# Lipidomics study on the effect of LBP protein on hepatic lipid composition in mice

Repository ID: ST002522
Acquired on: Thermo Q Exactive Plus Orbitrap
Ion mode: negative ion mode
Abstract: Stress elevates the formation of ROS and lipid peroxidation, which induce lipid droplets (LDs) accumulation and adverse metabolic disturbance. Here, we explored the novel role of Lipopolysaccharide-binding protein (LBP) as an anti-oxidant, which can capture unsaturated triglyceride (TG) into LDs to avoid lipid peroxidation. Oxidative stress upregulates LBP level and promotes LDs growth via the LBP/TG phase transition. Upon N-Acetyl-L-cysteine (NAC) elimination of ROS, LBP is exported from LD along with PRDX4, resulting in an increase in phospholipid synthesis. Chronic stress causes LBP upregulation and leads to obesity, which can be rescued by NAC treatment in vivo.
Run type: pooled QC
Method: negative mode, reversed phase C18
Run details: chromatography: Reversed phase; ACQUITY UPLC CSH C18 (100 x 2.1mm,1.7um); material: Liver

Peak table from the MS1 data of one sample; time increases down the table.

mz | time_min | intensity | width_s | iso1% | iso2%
634.3909 | 4.08 | 1.6e5 | 7 | 47 | -
660.4069 | 4.08 | 1.0e5 | 6 | - | -
479.1946 | 4.08 | 8.4e4 | 22 | - | -
447.3327 | 4.11 | 7.1e5 | 10 | 27 | -
399.2516 | 4.11 | 1.7e5 | 8 | - | -
428.3171 | 4.11 | 1.6e5 | 25 | - | -
667.4431 | 4.11 | 1.2e5 | 26 | - | -
665.5542 | 4.11 | 1.2e5 | 6 | - | -
380.3167 | 4.11 | 1.1e5 | 15 | - | -
475.3095 | 4.11 | 1.1e5 | 11 | - | -
390.1272 | 4.11 | 1.0e5 | 12 | - | -
748.5194 | 4.11 | 1.0e5 | 11 | 49 | -
353.2697 | 4.13 | 6.3e5 | 8 | 18 | -
299.2590 | 4.13 | 6.1e5 | 24 | 24 | -
456.2184 | 4.13 | 3.6e5 | 12 | - | -
371.1530 | 4.13 | 3.5e5 | 14 | 26 | -
375.1341 | 4.13 | 3.1e5 | 14 | - | -
294.1789 | 4.13 | 2.5e5 | 52 | - | -
367.2851 | 4.13 | 2.3e5 | 23 | - | -
423.1456 | 4.13 | 1.9e5 | 14 | - | -
430.1135 | 4.13 | 1.8e5 | 14 | - | -
391.8708 | 4.13 | 1.7e5 | 23 | - | -
763.5521 | 4.13 | 1.4e5 | 14 | 67 | -
659.5073 | 4.13 | 1.3e5 | 7 | - | -
221.1543 | 4.13 | 1.3e5 | 47 | - | -
477.3043 | 4.13 | 1.2e5 | 10 | - | -
293.2120 | 4.13 | 1.2e5 | 27 | - | -
513.2316 | 4.13 | 1.2e5 | 6 | - | -
242.1759 | 4.13 | 1.1e5 | 31 | - | -
435.1153 | 4.13 | 1.1e5 | 11 | - | -
789.5680 | 4.13 | 1.0e5 | 12 | - | -
398.1614 | 4.13 | 1.0e5 | 12 | - | -
767.6224 | 4.13 | 9.8e4 | 8 | - | -
601.3897 | 4.13 | 9.6e4 | 11 | - | -
511.1561 | 4.13 | 9.0e4 | 10 | - | -
721.5805 | 4.13 | 8.7e4 | 29 | - | -
353.1637 | 4.15 | 7.9e5 | 14 | 22 | -
232.9309 | 4.15 | 7.2e5 | 25 | - | -
243.0620 | 4.15 | 4.9e5 | 26 | 15 | -
299.9189 | 4.15 | 4.9e5 | 25 | - | -
545.3502 | 4.15 | 4.0e5 | 34 | - | -
229.9369 | 4.15 | 3.9e5 | 25 | - | -
373.2400 | 4.15 | 3.5e5 | 11 | 20 | -
1470.1810 | 4.15 | 3.2e5 | 8 | - | -
256.9549 | 4.15 | 2.5e5 | 21 | - | -
608.3969 | 4.15 | 2.4e5 | 11 | 41 | -
433.1130 | 4.15 | 2.4e5 | 14 | - | -
506.3535 | 4.15 | 1.8e5 | 10 | - | -
548.2967 | 4.15 | 1.7e5 | 12 | - | -
576.3291 | 4.15 | 1.7e5 | 10 | - | -
431.1123 | 4.15 | 1.5e5 | 14 | - | -
535.3080 | 4.15 | 1.5e5 | 12 | - | -
440.1718 | 4.15 | 1.4e5 | 10 | - | -
493.2410 | 4.15 | 1.3e5 | 15 | - | -
294.9532 | 4.15 | 1.2e5 | 26 | - | -
522.1936 | 4.15 | 1.2e5 | 14 | - | -
482.2926 | 4.15 | 1.2e5 | 10 | - | -
221.9025 | 4.15 | 1.1e5 | 22 | - | -
1469.1814 | 4.15 | 1.1e5 | 5 | - | -
441.2260 | 4.15 | 1.0e5 | 10 | - | -
429.1123 | 4.15 | 1.0e5 | 11 | - | -
468.8964 | 4.15 | 9.8e4 | 26 | - | -
575.3741 | 4.15 | 8.9e4 | 22 | - | -
713.4658 | 4.15 | 8.8e4 | 8 | - | -
210.9492 | 4.15 | 8.6e4 | 26 | - | -
362.8753 | 4.18 | 1.3e6 | 20 | - | -
502.2235 | 4.18 | 6.9e5 | 10 | 31 | -
242.9433 | 4.18 | 4.4e5 | 34 | - | -
304.9139 | 4.18 | 3.2e5 | 33 | - | -
226.9657 | 4.18 | 1.7e5 | 26 | - | -
445.2756 | 4.18 | 1.6e5 | 8 | - | -
592.4017 | 4.18 | 1.3e5 | 11 | - | -
347.2408 | 4.18 | 1.2e5 | 12 | - | -
582.4797 | 4.18 | 9.9e4 | 8 | - | -
364.8743 | 4.18 | 9.1e4 | 15 | - | -
464.8783 | 4.18 | 8.8e4 | 33 | - | -
248.9217 | 4.18 | 8.4e4 | 25 | - | -
417.1183 | 4.18 | 8.2e4 | 10 | - | -
471.3324 | 4.18 | 8.0e4 | 27 | - | -
293.1758 | 4.20 | 1.3e6 | 48 | - | -
374.1321 | 4.20 | 1.2e6 | 14 | - | -
583.4760 | 4.20 | 5.7e5 | 8 | 34 | -
384.1609 | 4.20 | 4.6e5 | 12 | 33 | -
248.9608 | 4.20 | 3.4e5 | 34 | - | -
510.1537 | 4.20 | 2.4e5 | 11 | - | -
301.2382 | 4.20 | 1.4e5 | 14 | - | -
402.8850 | 4.20 | 1.4e5 | 26 | - | -
427.1142 | 4.20 | 1.3e5 | 11 | - | -
289.0677 | 4.20 | 1.2e5 | 29 | - | -
793.7113 | 4.20 | 1.0e5 | 5 | 51 | -
501.3253 | 4.20 | 1.0e5 | 15 | - | -
355.1376 | 4.20 | 9.2e4 | 8 | - | -
247.1186 | 4.20 | 8.2e4 | 25 | - | -
474.2732 | 4.20 | 8.0e4 | 5 | - | -
398.8865 | 4.20 | 7.9e4 | 34 | - | -
372.2438 | 4.20 | 7.9e4 | 10 | - | -
376.1288 | 4.22 | 4.1e5 | 14 | 28 | -
357.1667 | 4.22 | 3.2e5 | 14 | - | -
432.1137 | 4.22 | 1.4e5 | 11 | - | -
463.3092 | 4.24 | 8.4e4 | 12 | - | -
354.1502 | 4.24 | 8.3e4 | 12 | - | -
620.4118 | 4.27 | 8.1e5 | 7 | 48 | -
701.3455 | 4.27 | 1.9e5 | 7 | 44 | -
817.5989 | 4.27 | 1.6e5 | 5 | - | -
929.5783 | 4.27 | 1.0e5 | 16 | - | -
300.9200 | 4.27 | 8.9e4 | 22 | - | -
635.5075 | 4.29 | 3.1e5 | 5 | - | -
410.1767 | 4.29 | 3.0e5 | 7 | 27 | -
695.5649 | 4.29 | 3.0e5 | 18 | 49 | -
665.4282 | 4.29 | 2.9e5 | 25 | 33 | -
508.8760 | 4.29 | 2.5e5 | 27 | - | -
514.2843 | 4.29 | 2.3e5 | 25 | 40 | -
547.3078 | 4.29 | 2.2e5 | 11 | - | -
362.9408 | 4.29 | 2.0e5 | 27 | - | -
749.6121 | 4.29 | 1.9e5 | 5 | - | -
309.1739 | 4.29 | 1.8e5 | 27 | - | -
349.2359 | 4.29 | 1.5e5 | 10 | - | -
862.5094 | 4.29 | 1.4e5 | 27 | - | -
443.2237 | 4.29 | 1.3e5 | 9 | - | -
429.1786 | 4.29 | 1.1e5 | 15 | - | -
373.2566 | 4.29 | 1.1e5 | 8 | - | -
828.5024 | 4.29 | 1.0e5 | 26 | - | -
344.8646 | 4.29 | 1.0e5 | 19 | - | -
598.8554 | 4.29 | 9.8e4 | 29 | - | -
774.4914 | 4.29 | 9.2e4 | 12 | - | -
520.2655 | 4.29 | 7.9e4 | 18 | - | -
646.4276 | 4.31 | 1.1e6 | 7 | 52 | 15
206.9722 | 4.31 | 7.8e5 | 23 | - | -
378.9183 | 4.31 | 7.0e5 | 31 | - | -
390.8703 | 4.31 | 5.7e5 | 25 | - | -
400.1474 | 4.31 | 5.5e5 | 5 | 30 | 47
440.3205 | 4.31 | 4.7e5 | 11 | 23 | 22
514.8931 | 4.31 | 4.3e5 | 30 | 12 | -
534.3563 | 4.31 | 4.1e5 | 16 | 34 | -
509.3278 | 4.31 | 4.0e5 | 11 | 28 | -
472.3468 | 4.31 | 3.9e5 | 12 | 28 | -
368.3167 | 4.31 | 3.9e5 | 14 | - | -
235.9258 | 4.31 | 3.8e5 | 26 | - | -
310.9308 | 4.31 | 3.7e5 | 36 | - | -
249.9778 | 4.31 | 3.5e5 | 25 | - | -
446.3308 | 4.31 | 3.5e5 | 10 | - | -
693.5491 | 4.31 | 3.4e5 | 8 | 37 | -
399.2555 | 4.31 | 2.3e5 | 10 | - | -
396.8909 | 4.31 | 2.3e5 | 29 | 37 | -
582.8813 | 4.31 | 1.9e5 | 34 | - | -
536.1691 | 4.31 | 1.9e5 | 18 | - | -
520.9098 | 4.31 | 1.8e5 | 29 | - | -
505.3354 | 4.31 | 1.7e5 | 19 | - | -
530.8670 | 4.31 | 1.7e5 | 30 | - | -
651.4481 | 4.31 | 1.5e5 | 16 | - | -
493.2056 | 4.31 | 1.4e5 | 12 | - | -
832.5348 | 4.31 | 1.2e5 | 14 | - | -
433.3322 | 4.31 | 1.1e5 | 13 | - | -
353.2000 | 4.31 | 1.1e5 | 27 | - | -
834.5508 | 4.31 | 1.1e5 | 36 | 48 | -
458.8616 | 4.31 | 1.1e5 | 30 | - | -
384.1788 | 4.31 | 1.1e5 | 12 | - | -
650.8683 | 4.31 | 9.8e4 | 26 | - | -
472.1762 | 4.31 | 9.8e4 | 9 | - | -
393.8934 | 4.31 | 9.7e4 | 27 | - | -
512.2683 | 4.31 | 9.6e4 | 23 | - | -
882.5500 | 4.31 | 9.6e4 | 14 | - | -
568.2683 | 4.31 | 9.2e4 | 13 | - | -
221.0243 | 4.31 | 8.9e4 | 20 | - | -
338.1972 | 4.31 | 8.9e4 | 31 | - | -
787.4567 | 4.33 | 4.6e5 | 12 | 54 | 13
363.8757 | 4.33 | 3.4e5 | 20 | - | -
440.8889 | 4.33 | 3.0e5 | 31 | - | -
384.9351 | 4.33 | 3.0e5 | 31 | - | -
459.1289 | 4.33 | 2.3e5 | 20 | - | -
810.4925 | 4.33 | 1.9e5 | 18 | 52 | -
360.8807 | 4.33 | 1.7e5 | 19 | - | -
424.1771 | 4.33 | 9.4e4 | 19 | - | -
449.3099 | 4.33 | 8.7e4 | 18 | - | -
524.2782 | 4.36 | 1.2e6 | 15 | 31 | 5
478.2940 | 4.36 | 8.9e5 | 14 | 23 | -
325.1842 | 4.36 | 3.3e5 | 15 | 26 | -
311.1687 | 4.36 | 3.1e5 | 14 | 16 | -
794.4985 | 4.36 | 2.9e5 | 12 | 49 | 29
563.5050 | 4.36 | 2.8e5 | 9 | 26 | -
233.9297 | 4.36 | 2.4e5 | 25 | - | -
456.3016 | 4.36 | 2.2e5 | 15 | - | -
859.5704 | 4.36 | 2.1e5 | 16 | - | -
812.5085 | 4.36 | 2.0e5 | 14 | 40 | -
830.5190 | 4.36 | 1.6e5 | 22 | - | -
649.4329 | 4.36 | 1.6e5 | 24 | 54 | -
402.3013 | 4.36 | 1.6e5 | 25 | - | -
233.9355 | 4.36 | 1.5e5 | 25 | - | -
462.8795 | 4.36 | 1.5e5 | 33 | - | -
463.3248 | 4.36 | 1.4e5 | 15 | - | -
767.4382 | 4.36 | 1.2e5 | 14 | - | -
388.8752 | 4.36 | 1.2e5 | 23 | - | -
288.9363 | 4.36 | 1.1e5 | 27 | - | -
894.5157 | 4.36 | 1.1e5 | 14 | - | -
309.2071 | 4.36 | 1.1e5 | 34 | - | -
599.1262 | 4.36 | 1.1e5 | 8 | - | -
802.5614 | 4.36 | 9.9e4 | 20 | - | -
846.5124 | 4.36 | 9.5e4 | 23 | - | -
398.1716 | 4.36 | 9.5e4 | 18 | - | -
766.5396 | 4.36 | 9.4e4 | 16 | - | -
283.2641 | 4.36 | 9.2e4 | 29 | - | -
514.2241 | 4.36 | 8.9e4 | 12 | - | -
392.8698 | 4.36 | 8.1e4 | 25 | - | -
863.5120 | 4.36 | 7.9e4 | 27 | - | -
208.0645 | 4.38 | 8.4e5 | 15 | - | -
500.2783 | 4.38 | 8.3e5 | 12 | 26 | -
457.2977 | 4.38 | 7.9e5 | 14 | 25 | -
379.1794 | 4.38 | 6.6e5 | 19 | 22 | -
327.2537 | 4.38 | 4.1e5 | 11 | - | -
639.5578 | 4.38 | 4.0e5 | 10 | 40 | -
491.3199 | 4.38 | 4.0e5 | 10 | 33 | -
316.9477 | 4.38 | 3.9e5 | 34 | - | -
473.2688 | 4.38 | 3.5e5 | 12 | 31 | -
813.4716 | 4.38 | 3.0e5 | 12 | 50 | -
339.1997 | 4.38 | 3.0e5 | 15 | - | -
452.9227 | 4.38 | 2.8e5 | 33 | - | -
377.2726 | 4.38 | 2.5e5 | 25 | - | -
372.9014 | 4.38 | 2.0e5 | 31 | - | -
441.3031 | 4.38 | 1.9e5 | 22 | - | -
311.2227 | 4.38 | 1.8e5 | 18 | - | -
477.3415 | 4.38 | 1.4e5 | 15 | - | -
836.5087 | 4.38 | 1.3e5 | 15 | - | -
386.2371 | 4.38 | 1.2e5 | 26 | - | -
416.1427 | 4.38 | 1.2e5 | 22 | - | -
531.3349 | 4.38 | 1.1e5 | 11 | - | -
601.4126 | 4.38 | 1.0e5 | 13 | - | -
778.5284 | 4.38 | 9.8e4 | 9 | - | -
236.0958 | 4.38 | 9.3e4 | 26 | - | -
326.9038 | 4.38 | 9.2e4 | 29 | - | -
400.9090 | 4.38 | 9.1e4 | 24 | - | -
323.2592 | 4.38 | 8.9e4 | 15 | - | -
297.1528 | 4.38 | 8.8e4 | 23 | - | -
854.5186 | 4.38 | 8.7e4 | 26 | - | -
439.8883 | 4.38 | 8.2e4 | 26 | - | -
544.2680 | 4.38 | 7.9e4 | 21 | - | -
728.4556 | 4.38 | 7.9e4 | 11 | 71 | -
386.2733 | 4.38 | 7.9e4 | 14 | - | -
1470.1814 | 4.40 | 8.3e5 | 12 | 88 | 41
403.3064 | 4.40 | 6.1e5 | 10 | 24 | -
743.3656 | 4.40 | 5.5e5 | 12 | 53 | 19
476.2784 | 4.40 | 3.5e5 | 12 | 23 | -
848.5084 | 4.40 | 3.3e5 | 14 | 70 | -
1469.1836 | 4.40 | 3.2e5 | 12 | - | -
842.2819 | 4.40 | 2.5e5 | 12 | 50 | 32
466.1873 | 4.40 | 2.3e5 | 12 | - | -
457.1283 | 4.40 | 1.7e5 | 18 | - | -
1081.9048 | 4.40 | 1.7e5 | 10 | 54 | -
697.3600 | 4.40 | 1.6e5 | 11 | 59 | -
840.4919 | 4.40 | 1.5e5 | 12 | - | -
464.3141 | 4.40 | 1.5e5 | 23 | - | -
449.1613 | 4.40 | 1.3e5 | 23 | - | -
301.2263 | 4.40 | 1.2e5 | 18 | - | -
328.9037 | 4.40 | 1.2e5 | 26 | - | -
431.2986 | 4.40 | 1.2e5 | 33 | - | -
715.5885 | 4.40 | 1.1e5 | 7 | - | -
455.1283 | 4.40 | 1.1e5 | 16 | - | -
627.4061 | 4.40 | 1.0e5 | 11 | - | -
463.2732 | 4.40 | 1.0e5 | 7 | - | -
412.2893 | 4.40 | 9.1e4 | 16 | - | -
750.4752 | 4.40 | 9.0e4 | 11 | - | -
839.4890 | 4.40 | 8.6e4 | 12 | - | -
786.4929 | 4.40 | 8.6e4 | 15 | - | -
443.3376 | 4.40 | 8.4e4 | 10 | - | -
467.3001 | 4.40 | 8.1e4 | 11 | - | -
790.5868 | 4.42 | 9.7e5 | 15 | - | -
780.5221 | 4.42 | 8.9e5 | 12 | 62 | 24
454.3221 | 4.42 | 2.4e5 | 21 | - | -
394.8911 | 4.42 | 2.1e5 | 29 | - | -
843.4892 | 4.42 | 2.1e5 | 12 | 64 | -
826.4885 | 4.42 | 2.0e5 | 30 | 60 | -
927.5604 | 4.42 | 2.0e5 | 14 | 48 | -
581.3706 | 4.42 | 2.0e5 | 14 | - | -
660.4290 | 4.42 | 1.6e5 | 12 | - | -
267.1437 | 4.42 | 1.6e5 | 26 | - | -
453.1301 | 4.42 | 1.6e5 | 18 | - | -
814.5250 | 4.42 | 1.5e5 | 16 | 47 | -
842.4896 | 4.42 | 1.4e5 | 12 | - | -
841.4900 | 4.42 | 1.3e5 | 14 | - | -
458.1302 | 4.42 | 1.2e5 | 16 | - | -
311.2016 | 4.42 | 9.7e4 | 48 | - | -
455.2313 | 4.42 | 9.5e4 | 10 | - | -
903.6610 | 4.42 | 9.0e4 | 11 | - | -
265.1562 | 4.42 | 8.0e4 | 14 | - | -
446.9058 | 4.45 | 4.7e5 | 33 | - | -
397.1686 | 4.45 | 3.2e5 | 22 | - | -
498.2292 | 4.45 | 3.0e5 | 11 | 41 | -
456.2187 | 4.45 | 3.0e5 | 15 | - | -
393.2778 | 4.45 | 2.2e5 | 10 | - | -
576.8641 | 4.45 | 1.9e5 | 29 | - | -
476.3415 | 4.45 | 1.7e5 | 8 | - | -
1527.1055 | 4.45 | 1.6e5 | 10 | 57 | 49
456.1294 | 4.45 | 1.6e5 | 19 | - | -
1063.6559 | 4.45 | 1.4e5 | 12 | 76 | -
837.4897 | 4.45 | 1.1e5 | 8 | - | -
588.8981 | 4.45 | 1.1e5 | 26 | - | -
426.2073 | 4.45 | 1.0e5 | 14 | - | -
215.0322 | 4.45 | 1.0e5 | 26 | - | -
533.1814 | 4.45 | 9.0e4 | 7 | - | -
825.4723 | 4.45 | 8.8e4 | 8 | - | -
382.3323 | 4.45 | 8.1e4 | 9 | - | -
455.3184 | 4.47 | 9.2e5 | 21 | 29 | -
483.2222 | 4.47 | 2.7e5 | 15 | 20 | -
860.5723 | 4.47 | 1.2e5 | 16 | - | -
544.3538 | 4.47 | 1.2e5 | 33 | - | -
461.1309 | 4.47 | 8.2e4 | 19 | - | -
279.0387 | 4.47 | 8.0e4 | 41 | - | -
546.3540 | 4.49 | 1.4e5 | 33 | - | -
749.6117 | 4.52 | 1.8e5 | 11 | 40 | -
512.2447 | 4.52 | 1.8e5 | 18 | - | -
440.2236 | 4.54 | 2.2e5 | 21 | - | -
931.5933 | 4.54 | 8.4e4 | 14 | 58 | -
808.5743 | 4.56 | 3.1e5 | 12 | 47 | -
734.5036 | 4.56 | 1.8e5 | 14 | 48 | -
374.2701 | 4.58 | 2.5e5 | 11 | 25 | -
457.2055 | 4.58 | 1.5e5 | 11 | 33 | -
660.4041 | 4.58 | 9.1e4 | 14 | - | -
508.3569 | 4.63 | 2.0e5 | 21 | 34 | -
688.4379 | 4.68 | 3.5e5 | 13 | 52 | 15
509.3301 | 4.68 | 1.7e5 | 11 | 51 | -
620.4123 | 4.68 | 1.2e5 | 13 | 53 | -
483.3146 | 4.68 | 8.2e4 | 10 | - | -
307.2641 | 4.70 | 2.5e5 | 13 | 26 | -
672.4436 | 4.70 | 2.3e5 | 11 | 57 | 23
714.4544 | 4.70 | 1.5e5 | 10 | 69 | 26
574.4157 | 4.70 | 1.2e5 | 13 | - | -
477.3252 | 4.70 | 1.2e5 | 10 | 30 | -
494.1973 | 4.70 | 9.7e4 | 13 | - | -
481.3348 | 4.70 | 9.7e4 | 14 | - | -
452.1872 | 4.72 | 5.2e5 | 11 | 35 | -
370.2784 | 4.72 | 3.0e5 | 17 | 27 | -
341.2695 | 4.72 | 2.3e5 | 12 | 22 | -
582.4147 | 4.72 | 1.3e5 | 15 | 35 | -
405.1949 | 4.72 | 1.2e5 | 13 | 31 | 30
423.1848 | 4.72 | 9.4e4 | 13 | - | -
698.4585 | 4.72 | 8.3e4 | 8 | - | -
400.1567 | 4.75 | 2.6e5 | 23 | - | -
436.1922 | 4.75 | 1.4e5 | 11 | - | -
804.5071 | 4.77 | 1.0e6 | 12 | 56 | 17
382.3326 | 4.77 | 1.5e5 | 11 | 40 | -
821.4962 | 4.77 | 1.3e5 | 12 | - | -
866.4781 | 4.79 | 9.4e4 | 12 | 63 | -
872.4941 | 4.81 | 2.3e5 | 12 | 65 | 23
940.4819 | 4.81 | 1.2e5 | 12 | 65 | 24
435.3480 | 4.81 | 9.5e4 | 11 | - | -
492.3460 | 4.84 | 6.1e5 | 14 | 18 | 23
400.2857 | 4.84 | 1.3e5 | 11 | 37 | -
356.1644 | 4.86 | 1.5e5 | 15 | - | -
830.5218 | 4.86 | 1.3e5 | 14 | 69 | -
424.1560 | 4.86 | 1.2e5 | 64 | 32 | -
789.4718 | 4.86 | 1.0e5 | 17 | 56 | -
505.3324 | 4.86 | 8.5e4 | 14 | - | -
518.3614 | 4.86 | 8.5e4 | 12 | 45 | -
493.3339 | 4.88 | 4.4e5 | 11 | 32 | -
423.3270 | 4.88 | 4.0e5 | 10 | 33 | 5
459.3267 | 4.88 | 8.7e4 | 11 | - | -
430.3326 | 4.93 | 3.5e5 | 11 | 30 | 6
967.5718 | 4.98 | 1.3e5 | 13 | 73 | 54
839.4873 | 5.00 | 5.1e5 | 15 | 55 | 17
655.4224 | 5.00 | 3.4e5 | 13 | 46 | 10
1091.5776 | 5.00 | 2.3e5 | 11 | 75 | 31
701.4271 | 5.00 | 1.1e5 | 11 | 42 | -
494.3615 | 5.02 | 4.4e5 | 13 | 25 | 4
703.3670 | 5.05 | 1.4e6 | 10 | 46 | 15
589.3898 | 5.05 | 1.4e6 | 10 | 32 | 7
579.3610 | 5.05 | 9.6e5 | 10 | 33 | 33
543.3837 | 5.05 | 4.0e5 | 10 | 28 | 6
657.3775 | 5.05 | 3.6e5 | 11 | 36 | -
701.3736 | 5.05 | 9.0e4 | 10 | 37 | -
369.1737 | 5.07 | 1.5e6 | 11 | 25 | 2
414.1716 | 5.07 | 3.6e5 | 11 | 28 | 6
650.4224 | 5.07 | 1.3e5 | 11 | 43 | -
638.4224 | 5.07 | 9.7e4 | 11 | 53 | -
398.1765 | 5.07 | 8.0e4 | 13 | 25 | -
606.3812 | 5.09 | 5.4e5 | 14 | 33 | 11
802.5612 | 5.09 | 1.1e5 | 17 | 48 | -
465.3406 | 5.11 | 9.2e5 | 17 | 32 | 4
459.3269 | 5.11 | 8.0e5 | 10 | 33 | 7
615.4057 | 5.11 | 4.9e5 | 10 | 37 | 7
605.3771 | 5.11 | 3.7e5 | 9 | - | -
923.5065 | 5.11 | 3.5e5 | 114 | 51 | -
632.3954 | 5.11 | 1.5e5 | 9 | 35 | -
277.1226 | 5.11 | 1.4e5 | 14 | - | -
556.3808 | 5.11 | 9.5e4 | 13 | 48 | -
788.5513 | 5.11 | 8.3e4 | 8 | 53 | -
729.3829 | 5.14 | 5.9e5 | 10 | 51 | 19
715.3671 | 5.14 | 3.8e5 | 10 | 51 | 18
601.3900 | 5.14 | 3.0e5 | 10 | 34 | -
683.3931 | 5.14 | 1.8e5 | 9 | 47 | -
667.4394 | 5.14 | 1.6e5 | 13 | 47 | -
569.3998 | 5.14 | 1.2e5 | 10 | 39 | -
555.3842 | 5.14 | 1.1e5 | 10 | - | -
669.3775 | 5.14 | 9.9e4 | 10 | 42 | -
591.3614 | 5.16 | 2.3e5 | 10 | 36 | 41
395.1894 | 5.23 | 8.5e5 | 10 | 26 | 4
741.3828 | 5.23 | 3.5e5 | 9 | 53 | 20
627.4056 | 5.23 | 2.6e5 | 9 | 36 | -
440.1871 | 5.23 | 2.3e5 | 11 | 30 | -
617.3769 | 5.23 | 2.1e5 | 9 | 59 | 34
695.3930 | 5.23 | 1.1e5 | 9 | 36 | -
644.3952 | 5.23 | 1.0e5 | 9 | 35 | -
